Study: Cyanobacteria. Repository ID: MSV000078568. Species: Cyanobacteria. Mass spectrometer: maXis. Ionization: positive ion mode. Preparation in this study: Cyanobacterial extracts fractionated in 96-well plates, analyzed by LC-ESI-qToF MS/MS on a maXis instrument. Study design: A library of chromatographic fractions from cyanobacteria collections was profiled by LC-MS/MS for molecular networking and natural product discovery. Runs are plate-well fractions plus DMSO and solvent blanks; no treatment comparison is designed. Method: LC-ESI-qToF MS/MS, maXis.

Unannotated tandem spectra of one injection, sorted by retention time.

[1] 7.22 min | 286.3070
Mass, Height
97.0997, 3
112.0238, 4
144.1119, 3
144.9779, 2
148.8072, 2
161.1120, 3
176.8990, 3
181.1612, 4
184.7783, 4
210.0167, 3
218.9503, 3
220.9332, 4
246.8707, 3
248.1478, 3
254.0974, 4
254.1609, 3
255.1261, 2
268.2981, 3
284.1643, 3
284.2929, 5
284.3313, 16
286.3106, 100

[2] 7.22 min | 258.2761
Mass, Height
132.9484, 8
166.2180, 10
173.1193, 9
176.1852, 12
189.1673, 7
205.1122, 8
207.0373, 8
221.2172, 9
222.1919, 8
223.1390, 11
228.1301, 8
232.9273, 9
256.2628, 56
258.2793, 100

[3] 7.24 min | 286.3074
Mass, Height
105.0312, 31
113.1301, 25
121.9359, 34
145.9955, 24
147.1735, 31
149.0671, 30
157.1039, 29
172.9283, 38
195.0961, 32
216.9267, 23
216.9501, 29
231.2240, 33
239.1479, 24
262.1303, 37
263.1138, 40
265.8999, 24
268.2972, 100
284.0797, 23
284.2899, 27
284.3355, 47

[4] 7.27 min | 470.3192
Mass, Height
128.1080, 62
148.0752, 19
171.0288, 19
195.1044, 15
223.1481, 32
236.9745, 17
258.1607, 14
266.1780, 17
267.1765, 25
269.0825, 18
279.1890, 16
301.1751, 18
308.1520, 14
383.2027, 15
417.3047, 14
433.3441, 13
437.2837, 16
449.7534, 19
467.3503, 20
467.5318, 23
468.2915, 19
470.3238, 100

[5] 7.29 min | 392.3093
Mass, Height
131.0830, 5
164.1039, 8
206.1539, 11
207.1610, 39
208.1591, 11
221.1735, 6
236.1626, 17
237.1645, 9
250.1831, 6
264.1944, 12
276.1940, 64
277.1974, 12
300.9323, 5
304.2292, 10
336.2453, 5
360.0990, 5
374.3028, 33
375.3074, 17
388.1965, 5
389.2670, 15
390.2685, 14
392.3139, 100

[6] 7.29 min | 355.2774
Mass, Height
156.1770, 11
161.1374, 6
161.9897, 8
178.1796, 6
190.1724, 6
196.1424, 6
208.1812, 8
213.8286, 7
224.2253, 6
225.2066, 6
230.9820, 8
231.1362, 6
234.8566, 6
239.1633, 6
243.1895, 7
243.2174, 7
288.9212, 15
336.2961, 16
352.3146, 11
353.2668, 16
353.3220, 15
355.2816, 100

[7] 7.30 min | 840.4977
Mass, Height
151.1905, 13
161.1247, 12
191.0927, 10
218.0652, 10
251.1691, 10
258.1415, 10
259.1494, 17
289.1907, 11
304.8950, 9
320.1701, 9
331.1859, 12
366.8891, 9
439.1203, 10
470.3173, 10
472.3386, 18
488.2717, 13
488.3368, 11
509.3651, 10
559.1816, 11
762.0070, 9
788.5035, 10
840.5068, 100

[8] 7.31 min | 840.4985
Mass, Height
124.0519, 6
135.0997, 6
208.1352, 6
226.9506, 8
287.1673, 7
353.2000, 6
353.2935, 6
399.1907, 6
435.1722, 6
442.3154, 6
461.2522, 6
470.3294, 8
472.3356, 9
473.3451, 6
581.3501, 7
599.2747, 6
622.7928, 6
645.3425, 6
721.4509, 6
795.5023, 8
822.4976, 7
840.5056, 100

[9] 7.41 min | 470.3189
Mass, Height
108.9599, 7
110.1012, 9
166.9447, 7
176.0875, 7
181.0755, 8
191.0894, 7
232.2142, 8
239.1024, 10
253.0993, 7
267.1828, 7
268.9419, 9
320.1201, 8
335.2389, 6
382.2448, 7
392.3179, 10
401.2924, 7
403.1479, 7
409.3075, 8
419.2780, 7
467.5426, 9
468.5384, 7
470.3236, 100

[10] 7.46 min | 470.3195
Mass, Height
110.1136, 2
123.0391, 2
135.1207, 2
148.0752, 2
171.0757, 2
208.1899, 2
220.9422, 2
263.1816, 2
264.8821, 2
288.9235, 3
343.1837, 3
367.1522, 2
374.1659, 2
382.4163, 2
387.1153, 3
392.3157, 4
393.3144, 2
440.1220, 3
451.2737, 3
468.2833, 4
468.5434, 4
470.3244, 100

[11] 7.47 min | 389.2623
Mass, Height
164.0659, 4
192.1393, 3
207.1032, 2
207.1598, 3
221.1766, 5
222.1535, 3
222.2069, 2
234.1894, 3
250.1780, 5
261.1712, 7
261.2175, 2
262.1783, 100
263.1819, 6
276.1926, 2
335.3047, 2
347.3169, 5
373.3043, 2
374.3016, 13
375.3085, 3
389.2655, 4

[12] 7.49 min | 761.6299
Mass, Height
157.0693, 7
177.1269, 7
233.1756, 10
234.1803, 7
250.1769, 9
262.1769, 75
263.1864, 9
324.1056, 6
332.1499, 6
354.8851, 8
374.3100, 7
375.3126, 12
388.2006, 7
389.2625, 8
390.2861, 7
392.3131, 100
393.3154, 33
397.2297, 8
405.2204, 7
424.9277, 7
478.2644, 7
660.3247, 7

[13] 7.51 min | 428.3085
Mass, Height
107.0494, 7
113.9633, 5
119.1072, 7
123.1208, 5
162.0885, 6
174.0080, 6
203.1423, 6
207.1405, 8
208.1038, 7
211.0974, 11
226.9501, 7
229.1502, 5
279.1723, 5
334.1071, 6
334.1690, 8
352.7368, 6
369.2023, 7
369.7990, 6
396.3014, 7
411.1737, 6
426.3561, 6
428.3119, 100

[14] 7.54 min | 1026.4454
Mass, Height
119.0138, 9
181.1022, 13
224.0881, 10
250.1704, 8
297.1210, 10
326.1162, 9
357.2538, 9
445.2021, 9
464.2140, 8
530.2500, 27
531.2518, 9
552.2489, 9
656.3268, 9
657.2854, 9
676.3723, 10
709.1741, 9
752.3215, 10
790.5045, 10
919.4514, 10
925.4097, 12
1024.2898, 9
1026.4573, 100

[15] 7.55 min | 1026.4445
Mass, Height
263.1233, 8
288.9233, 10
327.1787, 7
416.8777, 7
440.0880, 8
481.2404, 7
530.2460, 42
531.2456, 11
608.8398, 7
665.2928, 7
708.9517, 7
715.4800, 9
749.3600, 11
751.3744, 8
827.4048, 8
834.3787, 8
861.3961, 10
916.0158, 7
918.8061, 7
948.3385, 7
1009.4496, 14
1026.4562, 100

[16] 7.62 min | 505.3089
Mass, Height
131.0898, 7
163.0372, 9
193.0560, 8
221.0842, 8
223.0856, 8
240.0935, 10
244.1274, 13
245.1456, 7
261.1262, 9
292.1214, 8
316.1632, 8
319.1384, 9
321.1696, 9
322.1454, 8
335.8072, 8
410.9195, 8
442.2361, 8
457.7168, 7
490.3974, 9
502.3474, 38
503.3518, 11
505.3152, 100

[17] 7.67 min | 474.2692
Mass, Height
178.9639, 8
191.0981, 7
223.1272, 6
224.9259, 9
225.9296, 7
250.9420, 9
280.1771, 8
288.2000, 6
321.2104, 7
325.2705, 9
326.1862, 8
372.1555, 7
393.1870, 7
400.0061, 8
401.2128, 6
429.1995, 7
431.2753, 7
454.4193, 9
471.3250, 13
472.3397, 28
472.4801, 7
474.2728, 100

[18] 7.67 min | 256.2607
Mass, Height
88.0754, 6
102.0892, 6
123.0104, 7
128.1045, 6
129.0181, 6
130.1256, 7
139.1162, 10
154.9320, 7
176.0136, 6
191.0541, 8
195.9195, 8
211.1139, 9
219.2124, 6
229.1109, 8
230.9214, 6
244.1211, 6
254.2592, 6
256.2634, 100

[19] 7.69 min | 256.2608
Mass, Height
95.0811, 2
95.0985, 3
97.0644, 3
102.0903, 5
116.1067, 2
119.9992, 2
125.0979, 3
126.9743, 3
140.9197, 2
141.0472, 3
159.1131, 2
161.1777, 3
168.8500, 3
180.0916, 2
201.1197, 2
201.1564, 3
209.1613, 3
215.1340, 3
236.0962, 3
239.2033, 2
243.1305, 2
256.2637, 100

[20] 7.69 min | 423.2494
Mass, Height
122.0589, 7
146.9828, 6
149.0792, 7
205.1607, 7
210.9521, 7
226.9627, 7
278.0431, 6
288.9301, 10
296.0863, 6
305.1833, 7
312.2168, 9
325.2721, 21
326.2720, 6
358.2286, 6
361.2703, 7
366.1996, 7
388.0827, 7
393.2404, 15
394.2441, 9
421.3300, 15
421.3912, 6
423.2542, 100

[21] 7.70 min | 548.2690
Mass, Height
95.0849, 6
137.0587, 6
155.9044, 7
182.0810, 7
223.0440, 7
223.1510, 6
229.1591, 6
251.1785, 6
302.1530, 6
321.6849, 10
334.1434, 6
337.1544, 7
360.1895, 6
394.1859, 6
424.8578, 6
440.2551, 6
449.2302, 6
452.2843, 6
529.2828, 7
545.3638, 11
546.3720, 6
548.2726, 100

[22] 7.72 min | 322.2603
Mass, Height
145.0762, 36
149.0113, 31
171.1225, 35
175.0095, 27
176.1009, 29
189.1257, 37
191.9380, 30
219.1508, 40
263.0332, 26
267.1961, 28
279.2389, 33
281.0739, 32
283.0153, 35
283.1626, 31
300.9753, 31
304.2874, 31
305.1765, 28
307.1958, 28
320.2295, 35
322.2640, 100

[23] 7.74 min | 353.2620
Mass, Height
121.1002, 6
135.0813, 6
137.1333, 6
155.1501, 5
176.1589, 7
181.0836, 6
183.1000, 6
189.1476, 6
193.1611, 6
197.0831, 7
224.2074, 5
225.2006, 6
227.1306, 6
237.1031, 6
285.1749, 6
313.2865, 5
321.0786, 7
331.3126, 6
335.2906, 16
336.2307, 6
351.1317, 6
353.2649, 100

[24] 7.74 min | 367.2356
Mass, Height
125.0267, 6
137.0145, 5
141.0000, 6
156.1355, 8
172.1156, 6
172.1365, 8
197.0547, 5
199.0904, 6
213.0553, 5
214.8714, 6
217.8654, 6
275.9569, 11
289.0384, 5
301.6829, 5
307.3038, 5
325.2126, 11
327.2379, 5
345.6539, 6
346.2275, 6
348.2630, 8
365.1931, 7
367.2397, 100

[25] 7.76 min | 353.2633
Mass, Height
95.0849, 8
116.8424, 10
131.0875, 10
142.1592, 11
161.1297, 7
163.1464, 7
168.1397, 7
171.1953, 8
173.1298, 8
175.1542, 8
191.1036, 8
202.9693, 7
226.1799, 7
240.0564, 8
288.9187, 11
316.1490, 8
335.2885, 7
338.3976, 7
350.2597, 9
350.7700, 10
351.2572, 13
353.2653, 100

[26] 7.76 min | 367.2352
Mass, Height
112.9947, 6
156.1454, 7
165.0708, 7
167.1428, 5
172.1113, 9
201.0491, 6
203.1110, 9
226.1031, 6
227.1365, 6
231.0333, 6
238.1458, 6
256.2587, 5
256.9854, 8
269.1803, 8
298.1165, 7
307.2026, 8
314.1005, 5
321.9026, 6
325.2187, 7
327.2144, 7
365.2306, 7
367.2400, 100

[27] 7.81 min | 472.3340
Mass, Height
111.0824, 4
113.0962, 4
174.0342, 4
182.0809, 5
190.0598, 4
200.9560, 4
237.1214, 4
242.1077, 4
247.1490, 5
258.1478, 4
265.1865, 4
288.1602, 4
307.1712, 4
326.1713, 4
328.1368, 4
343.2130, 4
360.2650, 4
377.1042, 4
411.7264, 4
440.3176, 4
470.3166, 16
472.3389, 100

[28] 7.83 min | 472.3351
Mass, Height
153.0308, 4
158.9675, 4
160.0707, 4
212.2254, 4
231.2087, 5
242.9815, 4
270.1898, 4
282.9146, 4
288.1594, 7
296.1273, 5
297.2548, 5
314.1462, 4
329.2007, 4
344.8256, 4
345.2136, 6
349.1954, 5
405.2560, 4
411.2419, 5
453.3553, 5
469.3292, 5
470.3235, 18
472.3390, 100

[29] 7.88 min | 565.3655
Mass, Height
156.8796, 7
158.9649, 12
161.0236, 8
170.1061, 7
187.1115, 6
226.9512, 11
240.1117, 8
265.0988, 6
288.9305, 8
323.1601, 7
347.1051, 7
364.1461, 6
377.3087, 6
389.0943, 6
396.2462, 8
420.8927, 8
430.9188, 12
437.7076, 8
467.5468, 6
544.6489, 7
562.3427, 6
565.3708, 100

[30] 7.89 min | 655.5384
Mass, Height
120.0797, 8
135.0534, 9
178.9957, 7
251.1405, 8
265.2090, 11
325.2708, 100
326.2710, 18
327.2759, 7
336.2596, 8
337.1321, 7
353.2654, 78
354.2664, 17
355.2632, 14
389.6714, 8
415.2091, 10
447.1489, 11
471.1974, 7
560.8572, 7
563.6171, 8
607.3527, 10
623.2991, 8
624.7405, 8
